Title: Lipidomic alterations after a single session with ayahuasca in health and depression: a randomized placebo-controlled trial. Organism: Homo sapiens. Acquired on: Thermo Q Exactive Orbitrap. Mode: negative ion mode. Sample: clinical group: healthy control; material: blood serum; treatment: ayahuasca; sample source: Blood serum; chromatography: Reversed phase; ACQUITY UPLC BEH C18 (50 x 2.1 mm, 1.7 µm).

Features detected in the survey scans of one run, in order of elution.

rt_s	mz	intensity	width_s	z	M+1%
524	354.0141	1.8e5	6	-	-
524	317.1968	1.7e5	3	-	-
524	466.3372	4.8e5	11	-	-
524	647.5111	4.7e5	14	-	-
524	731.4775	4.5e5	17	-	-
524	139.0070	3.1e5	9	-	-
524	698.3287	3.0e5	19	-	-
524	681.3020	2.9e5	13	-	-
524	691.3389	2.6e5	9	-	-
524	118.9182	2.6e5	12	-	-
524	588.3072	2.4e5	17	-	-
524	633.4940	2.2e5	15	-	-
524	287.0447	2.2e5	19	-	-
524	116.5792	2.1e5	65	-	-
524	285.2074	1.9e5	6	-	-
524	168.0196	1.9e5	11	-	-
524	363.0428	1.8e5	12	-	-
524	383.3169	1.7e5	6	-	-
524	467.2312	1.5e5	9	-	-
525	515.2810	4.0e5	31	-	-
525	625.2867	3.1e5	11	-	-
525	473.2819	2.5e5	18	-	-
525	116.2039	2.2e5	56	-	-
525	241.1445	1.8e5	4	-	-
525	417.2509	1.7e5	6	-	-
525	449.0994	1.4e5	6	-	-
526	675.5411	3.5e5	6	-	-
526	463.3284	3.2e5	13	-	-
526	202.0297	2.4e5	3	-	-
526	495.4418	2.4e5	8	-	-
526	125.0972	1.9e5	12	-	-
526	294.1794	1.6e5	4	-	-
526	542.3004	4.3e5	30	-	-
526	671.2957	3.8e5	40	-	-
526	317.1604	2.8e5	27	-	-
526	466.5777	2.4e5	11	-	-
526	331.1397	2.3e5	24	-	-
526	412.8960	2.2e5	36	-	-
526	581.5156	2.2e5	11	-	-
526	415.2328	2.2e5	11	-	-
526	425.3644	2.0e5	19	-	-
526	302.9991	1.9e5	6	-	-
526	239.1287	1.6e5	6	-	-
526	116.4532	1.6e5	81	-	-
527	517.2660	4.7e5	6	1	39
527	217.0138	3.4e5	10	-	-
527	198.0481	3.1e5	28	-	-
527	224.0234	2.2e5	10	-	-
527	199.1340	2.0e5	40	-	-
527	517.3013	1.9e5	11	-	-
527	229.0449	1.2e5	5	-	-
528	580.3392	4.3e5	4	-	-
528	487.2898	3.4e5	62	-	-
528	331.1764	1.9e5	11	-	-
529	285.2707	2.6e5	21	-	-
529	257.1396	2.3e5	23	-	-
529	199.0455	2.2e5	14	-	-
529	118.9695	2.0e5	22	-	-
529	216.0042	2.0e5	11	-	-
529	529.2694	1.9e5	11	-	-
529	203.0294	1.8e5	18	-	-
529	227.1654	1.7e5	6	-	-
529	112.0014	1.1e5	6	-	-
529	408.2866	2.5e5	12	-	-
529	509.3341	2.0e5	9	-	-
529	741.2959	1.7e5	5	-	-
529	434.8608	1.3e5	5	-	-
530	325.3113	4.2e5	31	-	-
530	845.6104	3.1e5	12	-	-
530	445.2673	2.9e5	5	-	-
530	689.3639	2.0e5	11	-	-
530	213.0154	1.5e5	13	-	-
531	558.3021	2.4e5	7	-	-
531	407.2938	2.3e5	12	-	-
531	794.5686	2.2e5	11	-	-
531	336.9643	1.8e5	7	-	-
531	255.1241	1.7e5	11	-	-
531	357.1919	1.5e5	3	-	-
531	603.3062	2.4e5	7	-	-
531	217.1082	1.9e5	14	-	-
531	135.0451	1.6e5	9	-	-
532	465.5674	4.4e5	6	-	-
532	300.2628	2.2e5	9	-	-
532	269.0131	1.8e5	6	-	-
532	101.0607	1.8e5	5	-	-
532	537.4870	1.7e5	6	-	-
532	202.9968	1.4e5	7	-	-
533	137.0274	4.8e5	12	-	-
533	664.3211	2.2e5	6	-	-
533	156.9984	1.9e5	12	-	-
533	628.3431	1.7e5	9	-	-
533	118.0411	1.6e5	6	-	-
533	625.2340	1.5e5	6	-	-
533	305.1607	1.4e5	5	-	-
533	225.1135	1.2e5	10	-	-
534	446.2604	2.4e5	26	-	-
534	234.1579	2.2e5	22	-	-
534	200.1738	2.0e5	11	-	-
534	360.0171	1.8e5	12	-	-
534	301.1656	1.6e5	4	-	-
534	381.3733	1.5e5	6	-	-
534	197.3093	1.3e5	9	-	-
534	217.0130	3.7e5	6	-	-
534	304.9641	2.9e5	37	-	-
534	176.9812	1.9e5	6	-	-
534	354.0137	1.8e5	5	-	-
534	931.5129	1.7e5	13	-	-
534	403.1965	1.4e5	6	-	-
535	776.6162	4.6e5	5	-	-
535	839.5741	3.8e5	16	-	-
535	637.3055	3.5e5	28	-	-
535	565.2678	3.3e5	43	-	-
535	297.2800	3.3e5	42	-	-
535	508.4802	2.9e5	14	-	-
535	605.2510	2.8e5	29	-	-
535	298.1566	2.8e5	47	-	-
535	715.2864	2.6e5	24	-	-
535	373.1864	2.5e5	36	-	-
535	466.0412	2.4e5	48	-	-
535	366.2707	2.1e5	12	-	-
535	411.3484	2.0e5	9	-	-
535	229.0448	1.8e5	4	-	-
535	389.1816	1.4e5	6	-	-
536	465.2535	4.3e5	15	-	-
536	285.0264	2.6e5	27	-	-
536	245.9969	1.3e5	9	-	-
536	153.0922	1.3e5	7	-	-
536	563.2744	3.6e5	16	-	-
536	519.3492	3.1e5	17	-	-
536	522.2386	3.0e5	26	-	-
536	211.1340	2.7e5	21	-	-
536	543.3218	2.2e5	8	-	-
536	264.9463	2.2e5	13	-	-
536	209.0043	1.4e5	6	-	-
537	115.0401	4.3e5	32	-	-
537	616.2724	4.0e5	37	-	-
537	228.0453	3.0e5	4	-	-
537	548.3143	2.8e5	60	-	-
537	156.9441	2.6e5	12	-	-
537	814.5607	2.5e5	3	-	-
537	826.5972	2.3e5	29	-	-
537	257.1032	1.8e5	19	-	-
537	387.2736	1.6e5	14	-	-
537	378.9844	1.6e5	7	-	-
537	371.1709	1.4e5	8	-	-
538	421.3000	2.6e5	6	-	-
538	217.0883	2.0e5	21	-	-
538	118.9182	1.6e5	6	-	-
538	215.1289	1.5e5	7	-	-
539	465.2345	2.2e5	7	-	-
539	378.0590	1.7e5	6	-	-
539	125.0972	1.2e5	4	-	-
539	547.2963	4.6e5	16	-	-
539	466.2650	2.5e5	7	-	-
539	558.3027	2.4e5	7	-	-
539	203.0295	2.0e5	7	-	-
539	318.9952	1.8e5	5	-	-
540	407.2649	3.1e5	9	-	-
540	187.0976	2.6e5	29	-	-
540	687.3093	1.8e5	7	-	-
540	336.9643	1.6e5	10	-	-
540	581.5160	1.6e5	14	-	-
540	227.1290	1.5e5	7	-	-
541	319.0337	2.3e5	35	-	-
541	302.9990	2.1e5	15	-	-
541	227.1655	2.0e5	8	-	-
541	509.3154	1.9e5	13	-	-
541	619.3244	1.8e5	12	-	-
541	496.3409	1.5e5	4	-	-
541	694.2479	3.3e5	48	-	-
541	853.5346	2.9e5	23	-	-
541	441.0190	2.7e5	9	-	-
541	216.9178	1.7e5	58	-	-
541	127.0401	1.6e5	15	-	-
541	419.2653	1.6e5	4	-	-
542	621.2621	3.4e5	6	-	-
542	603.3063	3.0e5	14	-	-
542	174.9924	2.3e5	23	-	-
542	173.0819	2.2e5	6	-	-
542	532.2871	1.9e5	7	-	-
542	116.0800	1.7e5	8	-	-
542	315.1814	1.7e5	7	-	-
542	259.1554	1.6e5	20	-	-
543	597.2184	2.9e5	24	-	-
543	633.4945	2.4e5	16	-	-
543	201.0769	2.3e5	20	-	-
543	301.1658	2.2e5	5	-	-
543	213.0154	1.7e5	4	-	-
543	932.5688	1.6e5	9	-	-
543	628.3445	1.6e5	4	-	-
543	802.2644	1.5e5	3	-	-
544	141.0236	3.4e5	7	-	-
544	463.2935	2.3e5	11	-	-
544	112.9824	2.0e5	11	-	-
544	126.9049	1.7e5	5	-	-
544	196.9942	1.6e5	9	-	-
544	870.6231	1.5e5	5	-	-
544	544.2314	4.2e5	6	-	-
544	625.2866	4.1e5	16	-	-
544	717.4623	3.4e5	25	-	-
544	548.2982	3.1e5	14	-	-
544	621.2081	2.8e5	54	-	-
544	913.5563	2.8e5	9	-	-
544	567.2243	2.2e5	4	-	-
544	407.1868	2.2e5	11	-	-
544	330.8926	1.6e5	10	-	-
544	287.0446	1.5e5	10	-	-
545	355.0105	3.5e5	10	-	-
545	314.9803	2.9e5	45	-	-
545	625.2350	2.7e5	6	-	-
545	431.2278	2.6e5	19	-	-
545	327.2540	2.2e5	39	-	-
545	485.2137	2.2e5	9	-	-
545	377.0037	2.0e5	26	-	-
545	549.2952	2.0e5	11	-	-
545	566.3800	1.9e5	11	-	-
545	475.2537	1.9e5	6	-	-
545	140.9722	1.6e5	9	-	-
545	215.1652	1.3e5	6	-	-
546	217.0136	3.4e5	6	-	-
546	693.3014	3.0e5	52	-	-
546	264.1605	2.8e5	14	-	-
546	116.9209	2.2e5	47	-	-
546	393.1712	2.0e5	6	-	-
546	199.0457	1.9e5	4	-	-
546	101.0608	1.8e5	4	-	-
546	285.2074	1.7e5	11	-	-
546	371.1708	1.7e5	5	-	-
546	328.9593	1.6e5	15	-	-
546	156.9984	1.6e5	7	-	-
546	270.2524	1.5e5	4	-	-
546	446.2606	2.1e5	13	-	-
546	168.0196	1.9e5	18	-	-
546	200.9451	1.8e5	9	-	-
546	585.2775	1.5e5	8	-	-
547	465.0487	4.5e5	14	-	-
547	241.1445	2.1e5	12	-	-
547	274.9621	2.0e5	23	-	-
547	229.1444	1.6e5	13	-	-
547	229.1080	1.6e5	14	-	-
548	137.0275	4.3e5	23	-	-
548	215.0099	2.7e5	37	-	-
548	473.2780	2.3e5	6	-	-
548	378.0586	1.5e5	9	-	-
549	676.2923	3.9e5	23	1	69
549	441.0182	2.9e5	5	-	-
549	203.0295	2.3e5	11	-	-
549	644.3561	1.9e5	5	-	-
549	466.5849	1.3e5	4	-	-
549	301.0110	1.0e5	5	-	-
549	243.1602	2.2e5	9	-	-
549	866.5828	2.1e5	4	-	-
549	495.3179	1.9e5	6	-	-
549	845.6711	1.8e5	6	-	-
549	271.1914	1.5e5	6	-	-
550	466.2825	3.5e5	11	-	-
550	605.2503	2.3e5	7	-	-
550	248.0799	2.2e5	22	-	-
550	257.1394	1.9e5	24	-	-
550	336.9644	1.8e5	5	-	-
550	173.1182	1.2e5	4	-	-
551	183.1026	2.9e5	24	-	-
551	582.3766	2.7e5	12	-	-
551	567.2244	1.8e5	11	-	-
551	745.6208	1.4e5	5	-	-
551	341.2338	1.3e5	5	-	-
551	787.5971	3.3e5	27	-	-
551	434.9330	2.4e5	43	-	-
551	561.3254	2.3e5	26	-	-
551	378.9846	2.0e5	6	-	-
551	695.2480	1.7e5	4	-	-
551	140.9723	1.7e5	13	-	-
551	434.8605	1.6e5	5	-	-
551	659.5497	1.4e5	8	-	-
551	405.2134	1.3e5	5	-	-
552	465.5662	2.7e5	8	-	-
552	541.3470	2.0e5	6	-	-
552	224.9930	1.8e5	41	-	-
552	264.9462	1.7e5	9	-	-
553	465.5756	4.1e5	7	-	-
553	391.3055	2.2e5	11	-	-
553	126.9050	1.9e5	7	-	-
553	433.3166	1.9e5	18	-	-
553	229.0447	1.4e5	6	-	-
554	698.3290	2.7e5	31	-	-
554	227.1289	2.2e5	11	-	-
554	224.0232	1.7e5	6	-	-
554	204.0264	1.2e5	5	-	-
554	519.3493	2.1e5	3	-	-
554	239.1288	2.0e5	14	-	-
554	157.0505	1.9e5	11	-	-
554	442.9796	1.8e5	11	-	-
554	194.9887	1.8e5	14	-	-
554	202.9970	1.7e5	4	-	-
555	185.1183	3.3e5	15	-	-
555	253.2174	2.5e5	34	-	-
555	687.3091	1.7e5	11	-	-
555	186.1136	1.6e5	17	-	-
555	619.3250	1.5e5	9	-	-
555	141.0242	1.5e5	5	-	-
556	217.0143	4.2e5	13	-	-
556	525.3094	4.0e5	56	-	-
556	441.0185	2.6e5	16	-	-
556	802.2642	2.5e5	9	-	-
556	283.1916	1.8e5	7	-	-
556	113.0608	1.8e5	11	-	-
556	146.9690	1.7e5	8	-	-
556	259.1552	1.5e5	7	-	-
556	548.3152	1.4e5	14	-	-
556	227.1654	2.2e5	14	-	-
556	259.1187	2.0e5	29	-	-
556	391.3159	1.8e5	9	-	-
556	354.0143	1.6e5	6	-	-
556	134.8650	1.3e5	6	-	-
557	579.5349	2.8e5	14	-	-
557	588.3068	2.2e5	24	-	-
557	234.9759	1.9e5	7	-	-
557	155.1078	1.7e5	9	-	-
557	863.5665	1.5e5	5	-	-
557	112.9823	1.2e5	4	-	-
558	300.0808	2.3e5	24	-	-
558	203.0297	2.2e5	63	-	-
558	300.2627	2.2e5	6	-	-
558	640.5716	2.1e5	10	-	-
558	213.0154	1.7e5	13	-	-
558	241.1445	1.6e5	7	-	-
559	174.9925	2.1e5	20	-	-
559	216.9885	2.1e5	6	-	-
559	302.9991	1.9e5	21	-	-
559	341.1964	1.7e5	11	-	-
559	194.9282	1.6e5	7	-	-
559	353.3429	1.4e5	6	-	-
559	216.9945	3.5e5	13	-	-
559	370.8692	2.4e5	25	-	-
559	803.2624	2.1e5	21	-	-
559	257.1032	2.0e5	27	-	-
559	871.6252	1.6e5	12	-	-
559	429.2501	1.5e5	11	-	-
559	285.1344	1.4e5	5	-	-
559	512.3270	1.4e5	9	-	-
559	346.8783	1.3e5	10	-	-
559	345.1921	1.3e5	5	-	-
560	642.5424	2.1e5	11	-	-
560	211.1339	2.0e5	22	-	-
560	371.1706	1.8e5	5	-	-
560	171.0663	1.7e5	18	-	-
560	615.5231	1.4e5	6	-	-
560	389.1820	1.4e5	9	-	-
560	287.1139	1.2e5	7	-	-
560	401.1814	1.2e5	6	-	-
561	336.9098	1.6e5	10	-	-
561	221.9993	1.2e5	5	-	-
561	249.1499	1.0e5	7	-	-
561	497.3155	3.9e5	16	-	-
561	141.0111	2.9e5	14	-	-
561	242.1763	2.2e5	42	-	-
561	869.6095	1.8e5	7	-	-
561	377.0036	1.7e5	14	-	-
561	503.2859	1.6e5	9	-	-
561	140.9723	1.5e5	37	-	-
562	217.0136	3.4e5	4	-	-
562	183.0047	2.0e5	19	-	-
562	299.1498	2.0e5	64	-	-
562	101.0608	1.8e5	16	-	-
562	159.1026	1.3e5	6	-	-
563	365.0316	2.3e5	52	-	-
563	173.1183	1.8e5	7	-	-
563	279.0391	1.5e5	16	-	-
563	298.2468	1.5e5	15	-	-
563	361.1869	1.5e5	6	-	-
564	156.9441	2.0e5	4	-	-
564	241.1811	1.6e5	7	-	-
564	202.0295	4.6e5	23	-	-
564	216.9920	4.5e5	61	-	-
564	100.9336	3.4e5	64	-	-
564	562.2890	1.6e5	23	-	-
564	717.4622	1.4e5	9	-	-
564	551.3433	1.2e5	13	-	-
565	517.3008	2.8e5	22	-	-
565	354.0138	2.2e5	6	-	-
565	748.3309	1.7e5	7	-	-
565	317.1968	1.6e5	8	-	-
565	361.0120	1.5e5	6	-	-
565	519.3493	1.5e5	9	-	-
565	411.3485	1.4e5	16	-	-
565	574.9660	1.4e5	5	-	-
565	356.9648	1.3e5	4	-	-
565	642.2633	1.2e5	6	-	-
566	558.3022	2.1e5	18	-	-
566	475.2545	1.9e5	19	-	-
566	545.0149	1.3e5	9	-	-
566	255.1239	1.1e5	7	-	-
566	677.2905	1.6e5	11	-	-
566	405.2134	1.4e5	8	-	-
566	508.4806	1.4e5	10	-	-
567	521.2781	2.7e5	14	-	-
567	479.3747	2.2e5	12	-	-
567	433.3171	2.1e5	6	-	-
567	743.2952	2.0e5	14	-	-
567	715.2863	1.9e5	14	-	-
